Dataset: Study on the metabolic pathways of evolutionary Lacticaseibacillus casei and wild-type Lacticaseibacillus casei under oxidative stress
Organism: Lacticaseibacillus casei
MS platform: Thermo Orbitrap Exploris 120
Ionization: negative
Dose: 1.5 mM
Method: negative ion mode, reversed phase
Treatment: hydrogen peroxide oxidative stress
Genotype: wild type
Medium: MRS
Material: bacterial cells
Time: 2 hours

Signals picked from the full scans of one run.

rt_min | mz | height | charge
0.80 | 440.0867 | 4.1e5 | -
0.81 | 289.9369 | 3.0e6 | 1
0.81 | 341.0290 | 1.6e6 | -
0.81 | 310.9791 | 1.5e6 | -
0.81 | 268.0134 | 4.7e5 | -
0.81 | 112.0122 | 1.6e6 | -
0.81 | 253.9979 | 6.9e5 | -
0.81 | 533.9280 | 5.4e5 | -
0.81 | 348.9247 | 4.8e5 | -
0.81 | 346.8133 | 4.5e5 | -
0.82 | 248.9785 | 6.7e5 | -
0.82 | 213.0017 | 7.0e5 | -
0.82 | 442.9791 | 5.2e5 | -
0.82 | 440.8736 | 4.4e5 | -
0.83 | 305.0182 | 2.5e6 | 1
0.83 | 342.9061 | 8.3e5 | -
0.83 | 540.9501 | 5.0e5 | -
0.83 | 190.9955 | 5.1e5 | -
0.84 | 259.0072 | 6.7e5 | -
0.85 | 405.0288 | 2.5e6 | -
0.85 | 279.0293 | 1.1e6 | -
0.85 | 175.9330 | 6.2e5 | -
0.85 | 436.9622 | 4.5e5 | -
0.85 | 402.9954 | 7.3e5 | -
0.85 | 191.0408 | 6.5e5 | -
0.85 | 289.0373 | 5.1e5 | -
0.85 | 208.0545 | 4.7e5 | -
0.86 | 147.0299 | 1.7e6 | -
0.86 | 303.0335 | 1.6e6 | -
0.86 | 199.0377 | 1.4e6 | -
0.86 | 231.9678 | 5.5e5 | -
0.86 | 251.0775 | 5.0e5 | -
0.86 | 290.9448 | 4.2e5 | -
0.86 | 187.0015 | 2.8e6 | -
0.86 | 128.0353 | 2.3e6 | -
0.86 | 157.0119 | 1.9e6 | -
0.86 | 333.0942 | 1.8e6 | 1
0.86 | 240.9113 | 1.2e6 | -
0.86 | 96.9568 | 1.2e6 | -
0.86 | 187.0422 | 1.1e6 | -
0.86 | 144.0303 | 1.0e6 | -
0.86 | 565.0481 | 8.1e5 | -
0.86 | 333.9631 | 5.6e5 | -
0.86 | 224.9573 | 4.7e5 | -
0.86 | 151.0262 | 4.2e5 | -
0.86 | 406.0320 | 4.1e5 | -
0.87 | 208.9832 | 1.6e6 | -
0.87 | 224.9477 | 1.2e6 | -
0.87 | 217.0119 | 1.1e6 | -
0.87 | 232.9757 | 8.0e5 | -
0.87 | 239.9035 | 4.5e5 | -
0.87 | 146.9831 | 4.3e5 | -
0.87 | 431.1405 | 6.4e5 | -
0.87 | 282.0292 | 5.9e5 | -
0.87 | 172.9858 | 4.8e5 | -
0.88 | 424.0069 | 7.2e5 | -
0.88 | 188.9492 | 8.9e5 | -
0.88 | 246.0080 | 8.5e5 | -
0.88 | 115.0401 | 7.2e5 | -
0.89 | 103.0037 | 2.9e6 | -
0.89 | 71.0138 | 2.5e6 | -
0.89 | 606.0746 | 1.8e6 | 1
0.89 | 307.0339 | 9.5e5 | -
0.90 | 384.9845 | 1.0e6 | -
0.90 | 247.9848 | 6.9e5 | -
0.91 | 71.0139 | 2.5e6 | -
0.91 | 131.0350 | 1.3e6 | 1
0.91 | 226.0123 | 8.1e5 | -
0.91 | 216.0990 | 5.0e5 | -
0.91 | 298.0240 | 4.6e5 | -
0.91 | 190.0357 | 4.3e5 | -
0.91 | 306.0497 | 6.8e5 | -
0.91 | 256.0134 | 6.5e5 | -
0.91 | 316.1152 | 4.4e5 | -
0.92 | 315.1312 | 7.5e5 | -
0.92 | 196.0228 | 4.7e5 | -
0.92 | 240.0491 | 4.4e5 | -
0.92 | 624.1669 | 4.2e5 | -
0.92 | 235.9262 | 4.9e5 | -
0.93 | 308.0989 | 3.0e6 | 1
0.93 | 115.0401 | 6.1e5 | -
0.93 | 229.0468 | 4.4e5 | -
0.93 | 160.0252 | 1.8e6 | -
0.93 | 190.9285 | 6.6e5 | -
0.93 | 146.9387 | 4.3e5 | -
0.93 | 420.0100 | 2.3e6 | -
0.93 | 134.0473 | 8.8e5 | -
0.93 | 163.0249 | 8.1e5 | -
0.93 | 145.0144 | 5.8e5 | -
0.93 | 130.0146 | 5.3e5 | -
0.93 | 390.0319 | 5.0e5 | -
0.93 | 100.0040 | 4.2e5 | -
0.94 | 217.0831 | 2.9e6 | -
0.94 | 262.0933 | 2.6e6 | -
0.94 | 361.1364 | 8.5e5 | -
0.94 | 203.0675 | 6.9e5 | -
0.94 | 262.0022 | 6.9e5 | -
0.94 | 373.1367 | 5.7e5 | -
0.94 | 336.0507 | 5.3e5 | -
0.94 | 233.0781 | 4.6e5 | -
0.94 | 116.0353 | 1.3e6 | -
0.94 | 303.0325 | 1.1e6 | -
0.94 | 290.9447 | 5.0e5 | -
0.94 | 326.9429 | 5.0e5 | -
0.95 | 514.0717 | 2.1e6 | -
0.95 | 278.1246 | 2.1e6 | -
0.95 | 347.0397 | 1.6e6 | -
0.95 | 215.0674 | 1.3e6 | -
0.95 | 185.0568 | 3.3e6 | -
0.95 | 668.0771 | 3.1e6 | -
0.95 | 725.1090 | 2.4e6 | -
0.95 | 693.1191 | 1.9e6 | -
0.95 | 211.0013 | 1.8e6 | -
0.95 | 328.0455 | 1.6e6 | -
0.95 | 174.0406 | 1.3e6 | -
0.95 | 160.0615 | 1.0e6 | -
0.96 | 238.0027 | 2.9e6 | -
0.96 | 513.1235 | 1.9e6 | -
0.96 | 652.1958 | 1.3e6 | -
0.96 | 232.0467 | 1.2e6 | -
0.96 | 135.0313 | 8.4e5 | -
0.96 | 251.0774 | 1.4e6 | -
0.96 | 383.0468 | 1.3e6 | -
0.96 | 290.0882 | 1.1e6 | -
0.97 | 627.9859 | 1.8e6 | -
0.97 | 154.9986 | 1.1e6 | -
0.97 | 122.0247 | 1.7e6 | -
0.98 | 628.9926 | 2.4e6 | -
0.98 | 426.9636 | 1.2e6 | -
0.98 | 275.0710 | 9.8e5 | -
0.98 | 557.1584 | 8.2e5 | -
0.99 | 310.9691 | 2.8e6 | -
0.99 | 519.2056 | 9.7e5 | -
0.99 | 179.0512 | 4.6e5 | -
1.00 | 289.9368 | 1.8e6 | -
1.00 | 247.0938 | 8.2e5 | -
1.00 | 326.9435 | 6.9e5 | -
1.00 | 100.0041 | 6.9e5 | -
1.00 | 316.1151 | 5.4e5 | -
1.00 | 558.0494 | 5.3e5 | -
1.00 | 474.1844 | 2.8e6 | 1
1.00 | 373.9814 | 2.1e6 | -
1.00 | 372.9740 | 2.1e6 | -
1.00 | 275.0887 | 2.0e6 | -
1.00 | 358.0186 | 1.2e6 | -
1.00 | 442.0068 | 1.1e6 | -
1.00 | 233.1044 | 1.0e6 | -
1.00 | 491.0933 | 9.6e5 | -
1.00 | 318.1308 | 7.8e5 | -
1.00 | 362.1470 | 7.4e5 | -
1.00 | 499.1793 | 6.6e5 | -
1.00 | 370.1252 | 6.2e5 | -
1.00 | 282.0292 | 5.9e5 | -
1.00 | 244.1303 | 5.4e5 | -
1.00 | 132.0303 | 4.8e5 | -
1.00 | 190.9954 | 4.2e5 | -
1.00 | 295.0341 | 2.5e6 | -
1.00 | 129.0325 | 1.7e6 | -
1.00 | 186.0409 | 1.1e6 | -
1.00 | 247.9943 | 1.1e6 | -
1.00 | 470.1518 | 9.9e5 | -
1.00 | 280.1039 | 9.2e5 | -
1.00 | 164.0122 | 7.3e5 | -
1.00 | 204.0513 | 5.5e5 | -
1.01 | 440.0399 | 1.8e6 | -
1.01 | 131.0350 | 1.2e6 | -
1.01 | 536.1672 | 8.6e5 | -
1.01 | 126.0197 | 8.2e5 | -
1.01 | 306.0833 | 5.8e5 | -
1.01 | 310.9974 | 5.4e5 | -
1.01 | 301.1308 | 4.8e5 | -
1.01 | 194.9278 | 4.5e5 | -
1.01 | 359.1573 | 2.6e6 | 1
1.01 | 72.9931 | 1.4e6 | -
1.01 | 357.0027 | 1.0e6 | -
1.01 | 217.1196 | 6.8e5 | -
1.01 | 103.0037 | 6.4e5 | -
1.01 | 345.1415 | 5.9e5 | -
1.01 | 495.0647 | 5.6e5 | 1
1.01 | 263.9588 | 4.8e5 | -
1.01 | 425.0052 | 4.4e5 | -
1.02 | 247.9848 | 1.6e6 | -
1.02 | 231.0278 | 8.6e5 | -
1.02 | 112.9993 | 6.7e5 | -
1.02 | 262.0934 | 6.5e5 | -
1.02 | 492.0710 | 5.8e5 | -
1.02 | 178.0440 | 5.2e5 | -
1.02 | 346.9741 | 4.8e5 | -
1.02 | 288.1203 | 1.5e6 | -
1.02 | 284.0753 | 7.4e5 | -
1.02 | 391.0327 | 7.0e5 | -
1.03 | 112.9856 | 3.2e6 | -
1.03 | 160.0616 | 2.7e6 | -
1.03 | 196.0229 | 1.1e6 | -
1.03 | 227.9604 | 8.2e5 | -
1.03 | 245.0780 | 7.8e5 | -
1.03 | 313.1143 | 7.4e5 | -
1.03 | 655.2802 | 5.8e5 | -
1.03 | 556.2374 | 9.5e5 | -
1.03 | 357.1413 | 9.2e5 | -
1.03 | 240.0491 | 8.5e5 | -
1.03 | 404.1309 | 4.3e5 | -
1.04 | 471.1623 | 1.8e6 | 1
1.04 | 421.1101 | 1.4e6 | 1
1.04 | 442.0171 | 1.1e6 | -
1.04 | 360.1049 | 1.1e6 | -
1.04 | 600.2270 | 7.8e5 | -
1.04 | 336.0603 | 7.3e5 | -
1.04 | 200.0565 | 6.3e5 | -
1.04 | 515.1746 | 6.0e5 | -
1.04 | 329.1468 | 4.9e5 | -
1.04 | 185.9940 | 4.7e5 | -
1.04 | 524.1039 | 2.3e6 | 1
1.04 | 115.0038 | 2.0e6 | -
1.04 | 143.0351 | 1.5e6 | -
1.04 | 484.2161 | 1.4e6 | 1
1.04 | 689.0884 | 1.0e6 | 1
1.04 | 281.1143 | 6.0e5 | -
1.04 | 329.1832 | 6.0e5 | -
1.04 | 327.1312 | 5.6e5 | -
1.04 | 387.1146 | 4.9e5 | -
1.05 | 295.0937 | 2.3e6 | 1
1.05 | 223.0461 | 9.9e5 | -
1.05 | 320.1287 | 8.0e5 | -
1.05 | 687.1664 | 7.9e5 | -
1.05 | 440.0981 | 4.9e5 | -
1.05 | 150.0437 | 4.2e5 | -
1.05 | 338.9887 | 4.2e5 | -
1.05 | 252.0879 | 1.2e6 | -
1.05 | 222.0442 | 1.2e6 | -
1.05 | 513.0765 | 1.0e6 | 1
1.05 | 412.1831 | 1.0e6 | -
1.05 | 614.2429 | 7.9e5 | -
1.05 | 226.0651 | 6.9e5 | -
1.05 | 432.1510 | 6.8e5 | -
1.05 | 290.9447 | 6.2e5 | -
1.05 | 387.2246 | 6.2e5 | -
1.05 | 343.2099 | 5.4e5 | -
1.05 | 261.0617 | 4.5e5 | -
1.05 | 351.0934 | 4.5e5 | -
1.06 | 307.0673 | 1.4e6 | 1
1.06 | 281.0814 | 1.2e6 | -
1.06 | 440.0860 | 1.0e6 | 1
1.06 | 499.2163 | 1.5e6 | 1
1.06 | 260.1253 | 1.5e6 | -
1.06 | 378.0961 | 9.5e5 | -
1.06 | 483.2942 | 9.0e5 | -
1.06 | 444.1736 | 8.1e5 | -
1.06 | 157.0119 | 5.0e5 | -
1.06 | 642.2855 | 4.7e5 | -
1.06 | 187.0016 | 4.5e5 | -
1.06 | 303.0336 | 4.4e5 | -
1.06 | 201.0381 | 4.2e5 | -
1.07 | 258.1461 | 2.5e6 | 1
1.07 | 489.1954 | 2.5e6 | 1
1.07 | 538.0833 | 2.2e6 | 1
1.07 | 343.1622 | 1.6e6 | -
1.07 | 287.1362 | 1.1e6 | -
1.07 | 524.2480 | 1.1e6 | 1
1.07 | 469.1201 | 9.0e5 | -
1.07 | 258.1825 | 5.6e5 | -
1.07 | 188.9492 | 5.0e5 | -
1.07 | 568.1591 | 4.9e5 | -
1.07 | 470.1895 | 3.3e6 | 1
1.07 | 286.1047 | 1.7e6 | 1
1.07 | 105.0194 | 1.1e6 | -
1.07 | 799.3233 | 1.0e6 | 1
1.07 | 469.2054 | 4.1e5 | -
1.07 | 385.1366 | 1.6e6 | 1
1.07 | 403.1834 | 1.5e6 | -
1.07 | 661.2437 | 1.3e6 | 1
1.07 | 681.1781 | 1.2e6 | 1
1.07 | 460.2050 | 8.7e5 | -
1.07 | 873.3230 | 6.3e5 | -
1.07 | 526.1461 | 6.1e5 | -
1.07 | 458.1531 | 6.0e5 | -
1.07 | 442.1945 | 4.3e5 | -
1.08 | 360.1299 | 3.3e6 | -
1.08 | 517.1905 | 1.9e6 | -
1.08 | 425.0051 | 1.6e6 | 1
1.08 | 469.2782 | 1.5e6 | 1
1.08 | 91.0037 | 1.4e6 | -
1.08 | 371.1210 | 1.3e6 | -
1.08 | 461.0654 | 1.2e6 | 1
1.08 | 301.1518 | 1.2e6 | -
1.08 | 552.2904 | 1.1e6 | 1
1.08 | 277.0331 | 1.1e6 | -
1.08 | 248.0542 | 1.0e6 | -
1.08 | 316.1153 | 6.3e5 | -
1.08 | 191.0377 | 6.0e5 | -
1.08 | 628.0705 | 5.8e5 | -
1.08 | 339.0935 | 4.8e5 | -
1.08 | 406.1830 | 4.8e5 | -
1.08 | 203.1039 | 2.7e6 | -
1.08 | 230.1148 | 2.6e6 | 1
1.08 | 256.0941 | 2.6e6 | 1
1.08 | 400.1475 | 2.3e6 | 1
1.08 | 231.1350 | 2.1e6 | -
1.08 | 515.2113 | 1.9e6 | 1
1.08 | 205.0355 | 1.9e6 | -
1.08 | 361.1416 | 1.8e6 | -
1.08 | 185.0569 | 1.8e6 | -
1.08 | 596.1342 | 1.5e6 | 1
1.08 | 217.0831 | 1.5e6 | -
1.08 | 187.0727 | 1.2e6 | -
1.08 | 191.0050 | 1.1e6 | -
1.08 | 445.2055 | 8.5e5 | -
1.08 | 556.7351 | 8.2e5 | 2
1.08 | 401.1318 | 7.4e5 | -
1.08 | 422.1570 | 7.2e5 | -
1.08 | 331.1625 | 6.6e5 | -
1.08 | 499.1798 | 5.6e5 | -
1.08 | 670.2026 | 5.2e5 | -
1.08 | 196.0616 | 4.1e5 | -
1.08 | 431.1419 | 4.1e5 | -
1.09 | 332.1465 | 2.2e6 | 1
1.09 | 399.0964 | 1.5e6 | 1
1.09 | 457.6608 | 9.8e5 | -
1.09 | 373.1730 | 9.8e5 | -
1.09 | 604.2225 | 9.8e5 | -
1.09 | 291.0658 | 8.5e5 | 1
1.09 | 325.9970 | 8.3e5 | -
1.09 | 163.0402 | 7.9e5 | -
1.09 | 217.0467 | 7.2e5 | -
1.09 | 242.1147 | 5.0e5 | -
1.09 | 479.6743 | 1.2e6 | 2
1.09 | 960.3547 | 8.9e5 | 1
1.09 | 379.1360 | 5.5e5 | -
1.09 | 373.2091 | 4.7e5 | -
1.09 | 415.2314 | 4.6e5 | -
1.09 | 917.3313 | 4.3e5 | -
1.10 | 704.2388 | 1.6e6 | -
1.10 | 359.1573 | 1.4e6 | -
1.10 | 85.0295 | 1.3e6 | -
1.10 | 89.0207 | 1.3e6 | -
1.10 | 288.1204 | 8.8e5 | -
1.10 | 427.1949 | 7.1e5 | -
1.10 | 370.1373 | 5.9e5 | -
1.10 | 376.0664 | 3.4e6 | 1
1.10 | 304.1516 | 2.0e6 | 1
1.10 | 250.0584 | 9.0e5 | -
1.10 | 487.2165 | 8.8e5 | -
1.10 | 414.1632 | 8.4e5 | -
1.10 | 376.1360 | 6.2e5 | -
1.10 | 389.1681 | 5.1e5 | -
1.10 | 315.2041 | 4.5e5 | -
1.11 | 540.2429 | 1.4e6 | 1
1.11 | 355.0440 | 1.2e6 | -
1.11 | 318.1673 | 9.4e5 | -
1.11 | 239.0677 | 7.4e5 | -
1.11 | 667.0927 | 5.0e5 | -
1.11 | 675.2590 | 4.5e5 | -
1.11 | 513.2319 | 4.5e5 | -
1.11 | 316.1516 | 2.1e6 | -
1.11 | 346.1621 | 1.2e6 | -
1.11 | 429.1263 | 5.3e5 | -
1.11 | 302.0999 | 5.2e5 | -
1.11 | 442.1583 | 4.7e5 | -
1.11 | 277.1231 | 4.6e5 | -
1.11 | 545.2213 | 4.4e5 | -
1.12 | 644.2536 | 1.5e6 | 1
1.12 | 554.0781 | 1.2e6 | -
1.12 | 426.2471 | 1.1e6 | -
1.12 | 916.3293 | 8.6e5 | -
1.12 | 538.1792 | 6.5e5 | -
1.12 | 303.1394 | 5.6e5 | -
1.12 | 349.1617 | 4.2e5 | -
1.12 | 620.1360 | 4.1e5 | -
1.12 | 187.1090 | 2.3e6 | -
1.12 | 400.1839 | 2.1e6 | 1
1.12 | 258.1824 | 1.9e6 | -
1.12 | 350.0760 | 1.6e6 | -
1.12 | 390.1064 | 1.5e6 | -
1.12 | 472.2041 | 1.3e6 | 1
1.12 | 386.1681 | 1.0e6 | -
1.12 | 513.1954 | 9.3e5 | -
1.12 | 655.1987 | 8.9e5 | 1
1.12 | 421.1831 | 7.2e5 | -
1.12 | 379.1725 | 6.6e5 | -
1.12 | 453.0757 | 5.4e5 | -
1.12 | 325.1520 | 5.3e5 | -
1.12 | 586.1702 | 4.5e5 | -
1.13 | 412.1129 | 2.6e6 | 1
1.13 | 328.1170 | 2.5e6 | -
1.13 | 585.2881 | 2.3e6 | 1
1.13 | 390.1177 | 2.0e6 | -
1.13 | 385.1364 | 1.9e6 | 1
1.13 | 288.1567 | 1.9e6 | 1
1.13 | 420.2352 | 1.8e6 | 1
1.13 | 629.2545 | 1.2e6 | -
1.13 | 374.1569 | 1.1e6 | -
1.13 | 238.0723 | 1.0e6 | -
1.13 | 261.1093 | 9.9e5 | -
1.13 | 421.1468 | 9.6e5 | -
1.13 | 355.1623 | 9.4e5 | -
1.13 | 534.2304 | 7.5e5 | -
1.13 | 339.0601 | 6.9e5 | -
1.13 | 604.1417 | 6.5e5 | -
1.13 | 415.1834 | 4.9e5 | -
1.13 | 343.1986 | 4.9e5 | -
